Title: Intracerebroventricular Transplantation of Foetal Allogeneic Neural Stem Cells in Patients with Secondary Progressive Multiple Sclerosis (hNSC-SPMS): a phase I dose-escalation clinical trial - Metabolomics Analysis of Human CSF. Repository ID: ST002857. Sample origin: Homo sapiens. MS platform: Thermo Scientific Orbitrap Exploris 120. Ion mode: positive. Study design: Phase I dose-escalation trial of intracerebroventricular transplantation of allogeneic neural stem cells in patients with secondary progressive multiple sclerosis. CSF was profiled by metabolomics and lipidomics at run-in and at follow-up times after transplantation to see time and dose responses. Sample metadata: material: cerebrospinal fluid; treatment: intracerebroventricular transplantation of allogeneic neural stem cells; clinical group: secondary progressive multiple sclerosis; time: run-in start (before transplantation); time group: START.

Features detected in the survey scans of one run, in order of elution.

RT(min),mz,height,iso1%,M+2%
2.73,673.1152,5.1e4,-,-
2.73,921.0415,4.3e4,-,-
2.73,311.2557,3.7e4,-,-
2.73,762.1808,1.1e5,66,48
2.73,926.2490,5.8e4,-,-
2.73,789.1182,3.9e4,79,-
2.74,366.3731,3.5e5,28,-
2.74,247.1666,3.0e5,-,-
2.74,912.1977,2.5e5,80,65
2.74,835.1238,1.9e5,64,50
2.74,380.3371,1.4e5,-,-
2.74,745.1545,1.0e5,70,53
2.74,597.2018,8.7e4,-,-
2.74,363.3106,5.3e4,-,-
2.74,916.1950,4.7e4,37,-
2.74,397.2926,1.2e5,-,-
2.75,336.3109,1.2e5,-,-
2.75,319.2843,7.0e4,-,-
2.75,616.1224,4.1e4,-,-
2.75,85.0762,6.2e5,-,-
2.75,113.0711,4.8e5,-,-
2.75,124.0871,4.1e5,-,-
2.75,83.0605,3.5e5,-,-
2.75,99.0555,2.8e5,-,-
2.75,128.1184,2.0e5,-,-
2.75,87.0918,1.8e5,-,-
2.75,126.1027,1.6e5,-,-
2.75,140.0819,1.4e5,-,-
2.75,123.0793,1.2e5,-,-
2.75,495.2906,1.2e5,-,-
2.75,101.0711,1.1e5,-,-
2.75,97.0762,1.0e5,-,-
2.75,111.0919,1.0e5,-,-
2.75,110.0715,1.0e5,-,-
2.75,387.3106,9.5e4,33,-
2.75,112.0871,8.6e4,-,-
2.75,153.1135,6.8e4,-,-
2.75,422.3478,5.4e4,-,-
2.75,122.0714,4.9e4,-,-
2.75,138.1026,4.4e4,-,-
2.75,95.0605,3.9e4,-,-
2.75,915.1963,1.0e5,-,-
2.76,917.1532,4.0e5,72,58
2.76,507.0947,7.5e4,37,19
2.76,707.4917,5.1e4,48,-
2.76,380.2772,4.4e4,-,-
2.76,725.1426,5.8e4,-,-
2.76,110.5218,4.5e4,-,-
2.77,785.1467,3.2e5,62,48
2.77,376.3187,1.3e5,-,-
2.77,658.5107,5.8e4,63,-
2.77,336.3262,5.4e4,-,-
2.77,649.1455,3.6e4,-,-
2.77,297.2401,7.4e5,17,-
2.77,663.4661,1.1e5,38,-
2.77,780.1913,6.5e4,-,-
2.78,124.0870,2.6e5,-,-
2.78,83.0604,1.7e5,-,-
2.78,689.0653,5.9e4,60,-
2.78,427.2456,2.0e5,30,-
2.78,614.4841,1.5e5,33,-
2.79,619.4396,2.8e5,37,8
2.79,447.1847,1.6e5,-,-
2.79,873.1602,5.4e4,77,70
2.79,852.2306,2.9e5,76,61
2.79,840.1579,2.2e5,75,65
2.79,570.4578,1.6e5,36,-
2.79,561.1111,1.4e5,46,22
2.79,629.0985,3.6e5,41,31
2.79,565.0822,3.5e5,38,30
2.79,540.1243,3.4e5,48,28
2.79,469.3136,3.3e5,24,-
2.79,523.0976,3.2e5,35,22
2.79,583.0931,1.7e5,48,25
2.79,651.0804,9.7e4,-,-
2.79,799.1628,8.0e4,65,55
2.79,577.4198,4.4e4,-,-
2.80,613.0671,1.5e5,53,35
2.80,697.0757,1.1e5,50,42
2.80,867.0955,4.2e4,-,-
2.80,472.9021,3.1e5,8,-
2.80,426.2181,3.0e5,-,-
2.80,810.5990,6.4e4,62,-
2.80,879.1682,6.2e4,69,49
2.80,243.9418,6.1e4,-,-
2.80,411.1185,5.7e4,-,-
2.80,136.0482,4.5e4,-,-
2.80,835.6668,4.3e4,42,-
2.80,252.8765,3.9e4,-,-
2.81,135.0029,6.3e5,-,-
2.81,415.0369,6.2e5,26,19
2.81,391.0912,5.6e5,26,17
2.81,634.8763,5.4e5,10,4
2.81,270.9777,4.9e5,7,-
2.81,473.1151,4.9e5,27,13
2.81,352.8976,2.8e5,-,-
2.81,420.8851,2.8e5,7,37
2.81,553.1004,2.7e5,31,16
2.81,140.0682,2.2e5,-,-
2.81,488.8727,1.8e5,-,-
2.81,359.0285,1.5e5,20,-
2.81,80.9479,1.5e5,-,-
2.81,474.9400,1.5e5,-,-
2.81,406.9525,1.4e5,-,-
2.81,556.8602,1.2e5,-,-
2.81,242.9255,1.2e5,-,-
2.81,284.9102,1.0e5,-,-
2.81,535.1706,9.0e4,45,29
2.81,82.9450,8.5e4,-,-
2.81,338.9651,8.3e4,-,-
2.81,542.9279,8.2e4,-,-
2.81,414.1069,7.8e4,-,-
2.81,374.3029,7.7e4,-,-
2.81,503.1621,7.6e4,-,-
2.81,354.8948,7.5e4,-,-
2.81,326.8767,7.4e4,-,-
2.81,171.9430,6.7e4,-,-
2.81,256.9620,6.5e4,-,-
2.81,326.9666,6.3e4,-,-
2.81,162.9070,6.3e4,-,-
2.81,490.8695,5.9e4,-,-
2.81,610.9154,5.8e4,-,-
2.81,141.9586,5.5e4,-,-
2.81,147.0642,5.5e4,-,-
2.81,504.1577,5.0e4,-,-
2.81,107.9670,4.9e4,-,-
2.81,132.9873,4.9e4,-,-
2.81,378.9005,4.9e4,-,-
2.81,341.0182,4.8e4,-,-
2.81,343.1315,4.6e4,-,-
2.81,558.8567,4.4e4,-,-
2.81,286.9072,4.4e4,-,-
2.81,268.9621,4.4e4,-,-
2.81,599.3746,4.3e4,-,-
2.81,446.8875,4.3e4,-,-
2.81,643.4008,4.1e4,-,-
2.81,493.2025,3.8e4,-,-
2.81,429.0888,6.9e5,30,23
2.81,401.0754,6.5e5,20,19
2.81,467.1246,3.8e5,20,-
2.81,447.0999,3.1e5,29,18
2.81,73.0465,2.6e5,-,-
2.81,382.0446,1.3e5,-,-
2.81,261.1309,6.8e4,-,-
2.81,120.9873,6.1e4,-,-
2.81,491.1617,5.8e4,-,-
2.81,132.0033,5.8e4,-,-
2.81,782.5680,5.7e4,49,-
2.82,575.4133,5.7e5,34,-
2.82,373.0805,4.9e4,-,-
2.82,300.0551,4.8e4,40,-
2.82,763.0839,4.0e5,52,39
2.82,717.0790,1.4e5,-,-
2.82,711.1284,1.3e5,57,40
2.82,785.0659,5.7e4,-,-
2.82,668.1776,4.4e4,55,-
2.83,482.4055,4.2e5,24,-
2.83,438.3791,2.9e5,-,-
2.83,526.4316,2.3e5,31,-
2.83,505.0869,1.7e5,40,23
2.83,570.4579,9.1e4,-,-
2.83,225.0429,8.4e4,-,-
2.83,695.0968,6.9e4,-,-
2.83,725.1435,5.7e4,60,-
2.83,380.2772,5.1e4,-,-
2.83,587.4646,3.7e4,-,-
2.83,702.2141,4.7e5,63,49
2.83,635.1301,2.1e5,50,-
2.83,619.3103,7.5e4,-,-
2.83,709.1483,5.5e4,-,-
2.83,663.3364,4.3e4,-,-
2.84,785.1467,4.3e5,-,-
2.84,713.1074,1.1e5,62,42
2.84,451.3395,9.4e4,-,-
2.84,437.1935,8.1e4,-,-
2.84,358.2438,6.7e4,60,-
2.84,254.6452,5.1e4,41,-
2.84,174.0292,3.8e4,-,-
2.84,140.0683,3.4e5,-,-
2.84,353.2663,1.9e5,12,-
2.84,239.2370,1.7e5,18,-
2.84,234.1319,1.2e5,25,-
2.84,841.0613,9.3e4,74,40
2.84,278.2115,9.2e4,-,-
2.84,188.0004,4.9e4,-,-
2.84,804.8449,4.5e4,-,-
2.84,683.5435,3.9e4,-,-
2.84,872.8328,3.7e4,-,-
2.84,425.2875,4.8e5,23,-
2.84,692.8352,7.7e4,-,-
2.85,786.1473,2.9e5,70,37
2.85,727.1230,1.8e5,62,34
2.85,768.1184,1.0e5,-,-
2.85,769.1178,8.1e4,-,-
2.85,770.1160,7.1e4,48,-
2.85,833.0404,6.4e4,-,-
2.85,575.1265,3.9e4,-,-
2.85,850.2519,5.5e5,-,-
2.85,852.2301,3.8e5,83,69
2.85,852.2517,2.7e5,52,-
2.85,394.3528,2.4e5,-,-
2.85,721.1857,2.0e5,72,49
2.85,651.1254,1.3e5,53,32
2.85,350.3264,1.0e5,-,-
2.85,98.5122,9.9e4,-,-
2.85,311.2558,9.6e4,-,-
2.85,817.1930,9.3e4,67,-
2.85,628.1954,9.1e4,-,-
2.85,439.3828,7.4e4,-,-
2.85,780.1912,5.3e4,-,-
2.86,338.3418,5.6e5,-,-
2.86,247.1665,2.6e5,-,-
2.86,716.2293,1.8e5,47,41
2.86,637.1274,8.3e4,-,-
2.87,447.1173,3.7e5,-,-
2.87,568.1913,3.0e5,-,-
2.87,249.0585,1.5e5,-,-
2.87,357.0668,7.1e5,-,-
2.87,446.1203,5.4e5,-,-
2.87,225.0605,5.3e5,-,-
2.87,505.1050,4.4e5,-,-
2.87,566.1241,3.8e5,-,-
2.87,308.0257,3.7e5,-,-
2.87,224.0670,3.2e5,-,-
2.87,191.0710,2.4e5,-,-
2.87,139.9077,2.2e5,-,-
2.87,300.0612,1.8e5,-,-
2.87,359.0289,1.1e5,-,-
2.88,177.0398,6.1e5,-,-
2.88,617.0912,5.6e5,-,-
2.88,322.0778,4.7e5,-,-
2.88,315.0931,4.6e5,-,-
2.88,619.0860,4.0e5,-,-
2.88,356.2854,2.8e5,-,-
2.88,73.0465,2.5e5,-,-
2.88,281.0462,2.4e5,-,-
2.88,147.0644,2.4e5,-,-
2.88,282.0513,1.5e5,-,-
2.88,250.0559,1.3e5,-,-
2.88,111.0204,2.4e5,-,-
2.88,168.0550,2.2e5,-,-
2.88,225.0429,1.4e5,-,-
2.88,356.0694,6.8e5,-,-
2.88,375.0948,6.5e5,-,-
2.88,543.1026,5.8e5,-,-
2.88,504.1085,5.3e5,-,-
2.88,585.2047,3.0e5,-,-
2.88,264.0904,2.5e5,-,-
2.89,298.0820,4.0e5,-,-
2.89,838.8389,3.4e5,-,-
2.89,695.1074,2.3e5,-,-
2.89,389.1121,1.9e5,-,-
2.89,709.1490,7.2e5,-,-
2.89,710.1486,5.4e5,-,-
2.89,540.1246,3.5e5,-,-
2.89,523.0972,3.3e5,-,-
2.89,633.1507,3.2e5,-,-
2.89,906.0805,3.1e5,-,-
2.90,80.0495,5.5e5,-,-
2.90,711.1280,3.0e5,-,-
2.90,859.1838,6.6e5,66,-
2.90,451.3395,5.5e5,22,-
2.90,721.1855,4.3e5,68,-
2.90,727.1227,2.8e5,43,-
2.90,716.2295,2.5e5,53,-
2.90,708.1696,2.2e5,-,-
2.90,862.1812,1.1e5,-,-
2.90,704.1932,1.1e5,-,-
2.91,140.0683,3.1e5,-,-
2.91,703.2141,1.2e5,-,-
2.91,218.9197,1.1e5,-,-
2.91,437.1936,8.6e4,-,-
2.91,917.1544,6.9e4,-,-
2.91,505.0866,4.7e4,-,-
2.91,465.1275,2.6e5,19,-
2.91,404.2361,1.4e5,-,-
2.91,556.8603,1.0e5,-,-
2.91,667.1769,8.3e4,-,-
2.91,624.8475,7.9e4,-,-
2.91,67.0416,6.5e4,-,-
2.91,299.0790,6.0e4,-,-
2.91,378.7570,5.9e4,-,-
2.91,82.0526,5.4e4,-,-
2.92,358.2438,1.9e5,45,-
2.92,234.1319,1.7e5,-,-
2.92,79.0292,8.7e4,-,-
2.92,105.0425,6.6e4,-,-
2.92,254.6452,5.7e4,-,-
2.92,703.8673,5.1e4,-,-
2.92,80.9479,4.4e4,-,-
2.92,188.0004,3.7e4,-,-
2.92,683.5437,4.1e5,40,10
2.92,421.2538,3.4e5,24,-
2.92,239.2370,1.6e5,22,-
2.92,770.4371,7.0e4,-,-
2.92,523.3831,4.4e4,79,-
2.93,489.2412,5.5e4,-,-
2.93,651.1255,5.4e4,-,-
2.93,595.1551,3.9e4,-,-
2.94,785.1467,6.1e5,70,46
2.94,727.1226,2.7e5,62,36
2.94,447.0998,1.1e5,28,-
2.94,594.1589,5.6e4,-,-
2.94,443.3345,4.6e4,-,-
2.94,367.2455,3.8e4,-,-
2.94,355.0699,4.7e5,24,-
2.94,669.1563,3.4e5,55,39
2.94,355.2819,2.8e5,21,-
2.94,635.1298,2.6e5,60,35
2.94,721.1854,1.9e5,-,-
2.94,299.0617,1.9e5,-,-
2.94,248.0589,1.2e5,-,-
2.94,716.2296,1.1e5,-,-
2.94,733.1292,8.2e4,-,-
2.94,373.0808,7.6e4,-,-
2.94,780.1915,7.0e4,-,-
2.94,723.1833,6.9e4,-,-
2.94,725.1227,6.9e4,53,-
2.94,359.0285,4.6e4,-,-
2.94,413.0909,4.4e4,-,-
2.95,732.2252,1.8e5,54,32
2.95,732.1330,7.0e4,-,-
2.95,584.2042,5.6e4,-,-
2.95,876.2674,2.8e5,89,-
2.95,308.0257,8.6e4,-,-
2.95,839.1771,5.1e4,-,-
2.95,630.1747,4.6e4,-,-
2.95,382.0445,4.2e4,-,-
2.95,361.2221,4.0e4,-,-
2.96,917.1530,1.3e5,69,70
2.96,593.1583,1.3e5,-,-
2.96,109.5218,4.2e4,-,-
2.96,877.1889,5.8e5,74,54
2.96,582.2077,2.3e5,39,-
2.96,598.1484,6.9e4,-,-
2.96,603.1036,4.9e4,-,-
2.96,712.1277,4.4e4,-,-
2.97,487.1091,4.7e5,-,-
2.97,878.2851,3.6e5,77,68
2.97,247.1666,3.1e5,15,-
2.97,840.1573,1.4e5,69,51
2.97,923.1941,1.3e5,71,56
2.97,627.1195,1.1e5,44,-
2.97,123.9645,1.0e5,-,-
2.97,875.1781,7.6e4,-,-
2.97,261.1309,7.0e4,-,-
2.97,100.1123,5.1e4,-,-
2.97,390.1114,4.7e4,-,-
2.97,760.5847,3.7e4,-,-
2.97,98.5122,1.7e5,-,-
2.97,89.5068,1.4e5,-,-
2.97,130.1591,1.3e5,-,-
2.97,147.9837,1.1e5,-,-
2.97,158.0964,9.8e4,-,-
2.97,633.4556,6.3e4,-,-
2.97,127.0867,5.5e4,-,-
2.97,305.1570,4.7e4,-,-
2.97,628.4999,4.1e4,-,-
2.97,619.0985,5.2e5,50,33
2.97,121.9663,1.4e5,-,-
2.97,103.9555,7.8e4,-,-
2.97,141.1023,6.7e4,-,-
2.97,412.0931,6.5e4,-,-
2.97,383.2041,6.1e4,-,-
2.97,840.1818,5.5e4,73,-
2.98,124.0871,6.3e5,-,-
2.98,83.0605,4.8e5,-,-
2.98,614.1431,2.8e5,47,34
2.98,87.0918,2.5e5,-,-
2.98,101.0712,1.4e5,-,-
2.98,589.4289,1.3e5,38,-
2.98,597.1166,7.8e4,-,-
2.98,329.1595,6.8e4,-,-
2.98,101.1076,5.3e4,-,-
2.98,271.2269,5.2e4,-,-
2.98,110.5218,5.0e4,-,-
2.98,480.1573,2.3e5,-,-
2.98,687.1666,1.5e5,67,50
2.98,584.4736,8.7e4,-,-
2.99,871.1808,3.4e5,77,69
2.99,776.2328,1.6e5,68,55
2.99,914.1967,1.0e5,-,-
2.99,636.1487,4.9e4,-,-
2.99,864.2672,4.4e4,-,-
2.99,781.1883,3.4e5,60,49
2.99,545.4028,2.6e5,23,-
2.99,488.1090,1.4e5,-,-
2.99,174.1277,1.4e5,-,-
2.99,111.0204,1.3e5,-,-
2.99,540.4475,1.0e5,36,-
2.99,676.8650,8.4e4,-,-
2.99,376.3186,6.0e4,-,-
2.99,357.0493,5.2e4,-,-
3.00,80.0495,6.7e5,-,-
3.00,429.0888,2.8e5,28,23
3.00,447.0995,2.1e5,36,21
3.00,112.0181,5.4e4,-,-
3.00,581.1138,5.3e4,37,-
3.00,794.2070,1.6e5,-,-
3.00,731.1308,1.5e5,58,59
